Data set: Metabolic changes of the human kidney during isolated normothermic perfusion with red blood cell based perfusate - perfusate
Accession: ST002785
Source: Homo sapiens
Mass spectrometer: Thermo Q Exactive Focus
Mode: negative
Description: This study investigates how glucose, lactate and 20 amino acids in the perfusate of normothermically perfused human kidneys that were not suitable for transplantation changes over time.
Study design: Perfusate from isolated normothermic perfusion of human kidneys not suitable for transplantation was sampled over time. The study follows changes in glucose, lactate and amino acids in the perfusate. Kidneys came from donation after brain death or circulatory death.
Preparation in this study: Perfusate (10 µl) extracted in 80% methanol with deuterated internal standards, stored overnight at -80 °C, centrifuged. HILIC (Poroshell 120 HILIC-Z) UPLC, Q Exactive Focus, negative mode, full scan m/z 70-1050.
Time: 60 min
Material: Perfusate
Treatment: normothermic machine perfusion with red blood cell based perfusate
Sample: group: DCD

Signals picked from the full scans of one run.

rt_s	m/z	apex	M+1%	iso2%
780	103.003	7.7e4	-	-
780	149.009	7.2e4	-	-
780	149.108	4.3e4	-	-
780	139.080	3.4e4	-	-
781	129.019	2.9e5	-	-
781	214.135	1.2e5	-	-
781	123.021	8.3e4	-	-
781	165.951	5.6e4	-	-
781	353.010	4.2e4	-	-
781	76.979	5.1e4	-	-
781	188.966	3.9e4	-	-
781	175.020	2.7e5	-	-
781	141.063	2.0e5	-	-
782	174.893	2.3e5	-	-
782	343.994	5.6e4	-	-
782	159.077	3.5e4	-	-
782	289.075	2.1e5	-	-
782	111.008	9.0e4	-	-
782	270.061	5.4e4	-	-
782	115.003	4.6e4	-	-
783	290.077	4.2e4	-	-
784	174.894	3.0e5	-	-
784	78.959	2.7e5	-	-
784	140.972	1.8e5	-	-
784	156.893	4.3e4	-	-
784	119.000	4.6e4	-	-
784	605.955	3.7e4	-	-
785	209.030	6.2e4	-	-
785	95.980	1.0e5	-	-
785	201.412	4.9e4	-	-
785	74.033	3.8e4	-	-
785	344.319	3.6e4	-	-
786	174.012	6.2e4	-	-
787	80.974	2.4e5	-	-
787	311.168	3.6e4	-	-
787	175.017	2.8e5	-	-
787	180.900	1.0e5	-	-
787	193.023	6.3e4	-	-
788	76.979	3.9e4	-	-
788	197.012	3.5e4	-	-
789	140.973	1.2e5	-	-
789	115.007	2.7e5	-	-
789	134.973	1.0e5	-	-
789	137.996	4.8e4	-	-
789	125.900	4.5e4	-	-
790	207.014	4.7e4	-	-
790	200.953	1.1e5	-	-
790	98.972	4.6e4	-	-
790	181.071	3.5e4	-	-
791	111.020	3.9e4	-	-
791	174.908	5.3e4	-	-
791	111.000	5.7e4	-	-
792	141.062	1.0e5	-	-
793	125.900	3.9e4	-	-
793	78.958	3.2e5	-	-
793	272.933	1.5e5	-	-
794	119.069	5.1e4	-	-
794	388.876	8.5e4	-	-
795	78.958	3.2e5	-	-
795	115.007	2.7e5	-	-
795	467.047	8.5e4	-	-
795	94.990	8.2e4	-	-
795	141.060	7.8e4	-	-
795	201.026	6.9e4	-	-
795	140.987	6.2e4	-	-
795	125.900	3.7e4	-	-
795	318.360	3.5e4	-	-
796	175.019	2.8e5	-	-
798	156.894	4.2e4	-	-
798	174.896	2.1e5	-	-
799	76.970	5.9e4	-	-
799	291.895	1.1e5	-	-
799	96.977	6.2e4	-	-
799	78.958	2.7e5	-	-
799	463.044	1.5e5	-	-
799	105.019	1.1e5	-	-
800	115.007	2.9e5	-	-
800	174.894	2.6e5	-	-
800	332.909	9.9e4	-	-
800	172.088	3.9e4	-	-
801	533.067	4.0e4	-	-
801	175.005	6.1e4	-	-
802	78.958	3.1e5	-	-
803	90.027	5.8e4	-	-
803	154.965	4.1e4	-	-
803	174.889	3.7e4	-	-
803	140.972	5.9e4	-	-
804	256.947	5.0e4	-	-
804	196.915	5.6e4	-	-
805	175.019	2.7e5	-	-
805	174.892	1.7e5	-	-
805	141.062	6.0e4	-	-
805	352.924	1.8e5	-	-
805	193.911	6.9e4	-	-
805	119.070	5.0e4	-	-
806	175.004	5.4e4	-	-
806	125.900	4.7e4	-	-
807	88.988	2.4e5	-	-
807	140.972	5.5e4	-	-
808	115.007	2.6e5	-	-
808	174.894	2.5e5	-	-
809	175.017	2.5e5	-	-
809	141.061	5.3e4	-	-
810	175.020	2.3e5	-	-
811	76.970	5.3e4	-	-
811	105.019	1.1e5	-	-
812	115.007	2.5e5	-	-
812	141.061	5.0e4	-	-
812	156.893	3.7e4	-	-
814	134.973	5.7e4	-	-
814	76.979	3.5e4	-	-
814	78.958	2.8e5	-	-
814	174.893	2.0e5	-	-
815	351.923	1.9e5	-	-
815	111.020	4.2e4	-	-
816	96.977	7.3e4	-	-
817	174.895	2.5e5	-	-
818	174.898	9.9e4	-	-
818	125.900	5.1e4	-	-
818	78.958	2.4e5	-	-
820	464.036	1.5e5	-	-
820	76.979	3.6e4	-	-
821	194.409	5.8e4	-	-
821	196.914	5.1e4	-	-
821	638.005	7.2e4	20	-
821	76.970	5.3e4	-	-
822	272.887	1.5e5	-	-
822	78.958	2.6e5	-	-
825	140.986	5.8e4	-	-
825	123.021	1.0e5	-	-
826	174.893	2.2e5	-	-
826	174.907	5.9e4	-	-
826	115.007	2.5e5	-	-
826	140.972	4.0e4	-	-
826	78.958	2.5e5	-	-
827	526.884	2.5e5	-	-
827	76.970	5.3e4	-	-
827	125.900	3.9e4	-	-
828	96.977	6.8e4	-	-
829	136.991	5.7e4	-	-
829	125.900	3.7e4	-	-
829	202.035	3.5e4	-	-
831	78.958	2.7e5	-	-
832	175.017	2.1e5	-	-
832	444.031	2.4e5	-	-
833	96.977	6.0e4	-	-
833	76.970	5.3e4	-	-
833	156.894	3.5e4	-	-
833	125.900	3.8e4	-	-
836	111.008	6.6e4	-	-
837	78.959	1.5e5	-	-
837	175.020	1.4e5	-	-
838	78.958	2.4e5	-	-
838	76.970	5.4e4	-	-
838	174.892	1.9e5	-	-
838	175.006	4.8e4	-	-
838	125.900	4.6e4	-	-
839	174.899	7.3e4	-	-
841	175.020	1.5e5	-	-
841	76.970	4.9e4	-	-
841	175.019	2.4e5	-	-
842	96.977	6.3e4	-	-
842	125.900	4.3e4	-	-
843	115.007	2.2e5	-	-
843	141.062	3.9e4	-	-
844	78.958	2.3e5	-	-
844	125.900	4.0e4	-	-
845	76.970	5.4e4	-	-
846	78.958	2.2e5	-	-
846	175.016	1.5e5	-	-
849	174.899	6.5e4	-	-
849	84.009	5.7e4	-	-
849	115.007	2.6e5	-	-
849	78.958	2.4e5	-	-
850	136.991	5.3e4	-	-
851	111.009	5.2e4	-	-
853	76.970	5.1e4	-	-
855	175.005	4.7e4	-	-
855	175.017	2.2e5	-	-
855	119.069	5.1e4	-	-
856	76.970	5.3e4	-	-
856	96.977	8.6e4	-	-
857	115.007	2.3e5	-	-
857	174.895	2.1e5	-	-
857	175.020	1.4e5	-	-
857	119.001	4.9e4	-	-
857	74.033	4.2e4	-	-
857	147.066	4.6e4	-	-
858	175.018	2.2e5	-	-
858	119.069	5.3e4	-	-
859	96.977	6.6e4	-	-
859	125.900	4.0e4	-	-
860	76.970	5.5e4	-	-
860	85.029	5.0e4	-	-
862	175.018	2.1e5	-	-
862	144.975	8.7e4	-	-
862	96.977	7.6e4	-	-
863	175.006	4.2e4	-	-
863	174.893	1.9e5	-	-
864	78.958	2.4e5	-	-
864	118.999	4.7e4	-	-
865	144.975	8.9e4	-	-
865	175.019	2.0e5	-	-
865	119.070	5.1e4	-	-
866	115.007	2.2e5	-	-
866	174.894	2.1e5	-	-
866	125.900	3.9e4	-	-
867	92.034	2.0e5	-	-
867	119.000	4.7e4	-	-
867	174.907	3.5e4	-	-
868	96.977	7.3e4	-	-
868	115.007	2.2e5	-	-
868	118.999	5.1e4	-	-
869	78.958	2.2e5	-	-
870	140.986	7.0e4	-	-
872	78.958	2.2e5	-	-
872	76.970	6.4e4	-	-
872	175.005	4.0e4	-	-
873	174.907	4.0e4	-	-
873	274.915	3.5e4	-	-
874	88.988	1.7e5	-	-
874	123.021	9.2e4	-	-
875	175.018	2.1e5	-	-
875	445.033	4.7e4	-	-
875	115.007	2.4e5	-	-
875	78.958	2.1e5	-	-
875	85.029	5.1e4	-	-
877	76.970	5.5e4	-	-
877	119.069	5.1e4	-	-
878	111.000	4.0e4	-	-
878	119.001	5.1e4	-	-
879	174.892	1.4e5	-	-
880	174.894	1.8e5	-	-
880	96.977	7.6e4	-	-
881	78.958	2.2e5	-	-
882	175.019	1.7e5	-	-
883	125.900	4.3e4	-	-
883	174.895	2.0e5	-	-
883	119.000	4.5e4	-	-
884	78.958	1.7e5	-	-
884	174.892	1.5e5	-	-
884	119.069	5.1e4	-	-
885	175.017	2.0e5	-	-
885	125.900	4.1e4	-	-
886	76.970	5.7e4	-	-
886	78.958	2.2e5	-	-
887	175.020	1.7e5	-	-
887	174.907	3.6e4	-	-
888	174.895	2.0e5	-	-
889	272.924	1.0e5	-	-
889	175.017	1.9e5	-	-
889	119.069	5.1e4	-	-
890	174.892	1.4e5	-	-
891	174.899	5.1e4	-	-
891	118.999	4.4e4	-	-
893	175.019	1.9e5	-	-
894	78.958	1.8e5	-	-
894	76.970	6.6e4	-	-
897	78.958	2.0e5	-	-
898	85.029	5.5e4	-	-
900	174.899	5.1e4	-	-
900	78.958	2.0e5	-	-
901	76.970	6.4e4	-	-
902	88.988	1.7e5	-	-
903	136.991	6.0e4	-	-
903	76.970	5.5e4	-	-
903	85.029	4.2e4	-	-
903	174.907	3.5e4	-	-
904	175.006	3.5e4	-	-
904	84.009	4.8e4	-	-
904	78.958	1.9e5	-	-
905	175.017	1.9e5	-	-
905	174.893	1.7e5	-	-
906	140.986	7.4e4	-	-
906	76.970	5.3e4	-	-
908	76.970	5.2e4	-	-
908	125.900	4.0e4	-	-
909	175.018	2.0e5	-	-
909	76.970	5.2e4	-	-
909	119.069	5.7e4	-	-
910	78.958	1.8e5	-	-
910	115.007	2.3e5	-	-
913	78.958	2.0e5	-	-
914	125.900	3.4e4	-	-
915	175.017	1.8e5	-	-
915	358.905	4.6e4	-	-
917	119.000	5.1e4	-	-
917	115.007	2.0e5	-	-
918	85.029	5.3e4	-	-
918	76.970	5.7e4	-	-
918	119.070	4.5e4	-	-
919	78.958	1.8e5	-	-
919	125.900	4.0e4	-	-
921	98.967	4.6e4	-	-
921	125.900	3.7e4	-	-
921	175.016	1.3e5	-	-
922	174.899	4.1e4	-	-
923	174.907	3.4e4	-	-
923	115.007	2.1e5	-	-
923	174.895	1.9e5	-	-
923	78.959	1.2e5	-	-
924	181.071	3.7e4	-	-
924	125.900	4.2e4	-	-
925	78.958	1.8e5	-	-
925	76.970	6.0e4	-	-
927	175.006	3.7e4	-	-
927	175.021	4.5e4	-	-
928	175.019	1.8e5	-	-
928	76.970	5.8e4	-	-
929	115.007	2.1e5	-	-
929	119.070	4.4e4	-	-
929	583.974	5.3e4	-	-
931	76.970	6.2e4	-	-
932	174.893	1.5e5	-	-
933	131.071	5.7e4	-	-
934	115.007	2.1e5	-	-
934	175.017	1.7e5	-	-
936	174.893	1.5e5	-	-
937	78.958	1.8e5	-	-
938	125.900	4.1e4	-	-
939	76.970	5.4e4	-	-
940	196.903	3.9e4	-	-
945	76.970	6.0e4	-	-
946	175.019	1.7e5	-	-
948	174.899	4.5e4	-	-
948	115.007	2.2e5	-	-
949	78.958	1.6e5	-	-
951	174.893	1.6e5	-	-
951	119.070	4.8e4	-	-
952	174.907	3.8e4	-	-
954	175.005	3.5e4	-	-
955	174.894	1.6e5	-	-
956	85.029	4.9e4	-	-
956	78.958	1.8e5	-	-
957	90.027	5.4e4	-	-
958	131.082	2.6e5	-	-
958	78.958	1.7e5	-	-
958	125.900	3.9e4	-	-
958	175.017	1.7e5	-	-
959	174.893	1.5e5	-	-
959	185.140	9.9e4	-	-
960	125.900	4.4e4	-	-
961	183.130	2.1e5	-	-
961	76.970	5.6e4	-	-
961	144.111	3.7e4	-	-
962	140.120	7.6e4	-	-
965	174.908	3.5e4	-	-
965	78.958	1.5e5	-	-
965	105.019	1.5e5	-	-
966	115.007	2.0e5	6	-
967	78.958	1.6e5	-	-
968	76.970	6.5e4	-	-
969	174.894	1.7e5	-	-
969	78.958	1.5e5	-	-
969	111.008	6.7e4	-	-
970	130.060	3.4e4	-	-
970	119.000	5.1e4	-	-
971	115.007	2.0e5	4	-
972	76.970	5.8e4	-	-
973	78.958	1.7e5	-	-
973	272.882	3.6e4	-	-
973	119.000	4.8e4	-	-
974	76.970	6.0e4	-	-
975	119.069	5.4e4	-	-
975	78.958	1.4e5	-	-
975	125.900	4.1e4	-	-
975	175.005	3.6e4	-	-
975	174.907	3.4e4	-	-
976	174.899	4.3e4	-	-
979	146.101	7.9e4	-	-
979	78.958	1.5e5	-	-
980	76.970	6.2e4	-	-
982	196.903	5.3e4	-	-
982	78.958	1.5e5	-	-
982	145.050	3.6e4	-	-
983	115.007	2.0e5	-	-
984	174.895	1.6e5	-	-
984	120.035	1.5e5	-	-
984	119.000	5.3e4	-	-
984	236.971	3.9e4	-	-
984	92.034	2.5e5	-	-
984	175.019	1.4e5	-	-
985	78.958	1.6e5	-	-
986	125.900	4.2e4	-	-
988	76.970	6.2e4	-	-
989	76.970	7.0e4	-	-
990	119.069	5.3e4	-	-
991	125.900	3.4e4	-	-
991	174.894	1.6e5	-	-
992	118.999	5.4e4	-	-
993	125.900	3.6e4	-	-
993	76.970	6.0e4	-	-
996	92.034	2.4e5	-	-
996	78.958	1.5e5	-	-
997	136.991	6.4e4	-	-
998	174.895	1.5e5	-	-
998	119.001	5.0e4	-	-
999	119.070	4.9e4	-	-
999	175.018	1.5e5	-	-
999	174.893	1.3e5	-	-
